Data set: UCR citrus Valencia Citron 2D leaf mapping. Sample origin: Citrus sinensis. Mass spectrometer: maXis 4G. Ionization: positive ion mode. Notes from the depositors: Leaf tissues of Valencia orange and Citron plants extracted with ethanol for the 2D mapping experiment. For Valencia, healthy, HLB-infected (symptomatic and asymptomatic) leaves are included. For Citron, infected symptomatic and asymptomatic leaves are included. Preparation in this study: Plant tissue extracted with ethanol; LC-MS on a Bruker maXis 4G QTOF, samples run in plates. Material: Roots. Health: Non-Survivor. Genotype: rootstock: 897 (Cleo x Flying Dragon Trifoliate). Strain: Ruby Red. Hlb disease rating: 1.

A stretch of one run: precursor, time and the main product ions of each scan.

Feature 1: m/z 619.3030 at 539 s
strong (>30%): 619.302
medium (5-30%): 337.102 338.102 540.000 616.496
weak (<5%): 164.964 290.928 333.163 457.556 494.023

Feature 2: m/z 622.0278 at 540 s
strong (>30%): 619.305 622.028
medium (5-30%): 120.983 302.247 413.979 558.022 620.305
weak (<5%): 79.921 505.653 573.381

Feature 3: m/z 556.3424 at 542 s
strong (>30%): 105.070 227.130 331.185 554.215
medium (5-30%): 165.092 213.057 310.107 435.252 436.264 554.281

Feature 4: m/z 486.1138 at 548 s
strong (>30%): 486.115
medium (5-30%): 111.084 174.972 226.048 229.013 229.086 299.061 301.066 311.069
weak (<5%): 256.262

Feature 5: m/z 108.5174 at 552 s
strong (>30%): 87.001 88.948 89.014 96.011 97.021 103.030 104.037

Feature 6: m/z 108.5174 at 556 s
strong (>30%): 77.999 96.010 98.014 104.995
medium (5-30%): 95.011 96.117

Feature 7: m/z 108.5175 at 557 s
strong (>30%): 82.995 86.007 96.009 98.012 107.016
medium (5-30%): 87.003 94.019 96.948 97.010

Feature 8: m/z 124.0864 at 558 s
strong (>30%): 124.087
medium (5-30%): 115.948

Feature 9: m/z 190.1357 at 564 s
strong (>30%): 108.955 123.065 159.033 174.010 181.114 183.062 184.139 187.116 187.210 190.136

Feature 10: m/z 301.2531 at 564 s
strong (>30%): 282.278 301.253
medium (5-30%): 135.116 179.127 197.149 247.238 265.253 266.259 283.282 290.787

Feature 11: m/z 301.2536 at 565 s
strong (>30%): 282.279 301.255
medium (5-30%): 97.101 265.253 266.259 283.282
weak (<5%): 93.069 142.121 188.139 226.221

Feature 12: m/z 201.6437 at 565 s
strong (>30%): 158.964 170.129 179.128 180.132 188.130 190.136 199.141
medium (5-30%): 178.823 179.837 197.139

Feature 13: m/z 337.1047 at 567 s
strong (>30%): 337.105
medium (5-30%): 116.998 117.975 160.010 172.017 248.046 248.901 252.912 282.150 319.230

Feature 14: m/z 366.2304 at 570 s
strong (>30%): 338.239 366.234
medium (5-30%): 164.161 188.083 305.269 317.186 319.212 339.238 348.250 356.248

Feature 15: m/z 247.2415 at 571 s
strong (>30%): 247.239
medium (5-30%): 79.056 93.070 95.087 121.102 124.087 163.147 177.165 203.137 226.953

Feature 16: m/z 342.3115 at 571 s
strong (>30%): 282.279 301.253 301.757
medium (5-30%): 121.100 176.002 283.283 310.755
weak (<5%): 149.097 187.865 265.255

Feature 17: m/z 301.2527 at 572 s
strong (>30%): 282.279 301.253
medium (5-30%): 97.102 114.090 128.105 188.137 265.255 282.229 283.279 284.291

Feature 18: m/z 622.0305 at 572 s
strong (>30%): 622.028
medium (5-30%): 313.142 337.107 338.255 413.979 540.015
weak (<5%): 210.922 337.144 455.986 503.494

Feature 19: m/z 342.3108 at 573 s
strong (>30%): 282.280 301.254 301.755
medium (5-30%): 179.135 226.231 230.871 282.253 283.285 310.258
weak (<5%): 322.265

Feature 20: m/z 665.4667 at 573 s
strong (>30%): 304.261 384.194
medium (5-30%): 338.201 382.205 385.197 386.199 402.203
weak (<5%): 305.264 381.205 383.213

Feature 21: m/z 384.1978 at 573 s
strong (>30%): 384.193
medium (5-30%): 145.987 184.001 184.029 260.086 272.067 338.195 339.206 340.194 354.209

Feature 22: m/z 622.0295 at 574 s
strong (>30%): 622.032
medium (5-30%): 203.070 245.088 245.934 257.078 313.144 337.101 381.207 477.989 540.003

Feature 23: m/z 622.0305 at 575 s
strong (>30%): 622.027
medium (5-30%): 337.103 475.989 481.846 540.012
weak (<5%): 190.003 243.108 287.946 478.384 558.021

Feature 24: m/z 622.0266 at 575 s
strong (>30%): 622.029
medium (5-30%): 337.101 338.107
weak (<5%): 170.081 267.940 274.921 331.949 393.972 413.985 558.014

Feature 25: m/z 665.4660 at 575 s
strong (>30%): 304.260 384.193
medium (5-30%): 159.029 272.065 338.202 340.196 381.196 385.184 386.207 621.120

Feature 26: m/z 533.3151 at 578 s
strong (>30%): 250.160
medium (5-30%): 220.111 234.123 235.135 251.161 445.258
weak (<5%): 178.079 251.117 304.255 533.321

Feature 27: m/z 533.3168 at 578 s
strong (>30%): 250.159
medium (5-30%): 234.127 235.134 251.161 445.265
weak (<5%): 196.111 219.102 220.113 252.173 304.258

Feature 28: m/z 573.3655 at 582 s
strong (>30%): 187.096 241.217 373.197
medium (5-30%): 129.055 267.892 297.928 298.167 408.147 429.308 562.542

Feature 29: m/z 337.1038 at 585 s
strong (>30%): 337.103
medium (5-30%): 99.045 177.162 193.133 201.164 231.174 265.177 289.246 317.247 335.261

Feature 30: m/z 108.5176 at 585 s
strong (>30%): 87.002 88.004 96.010 98.015 106.015
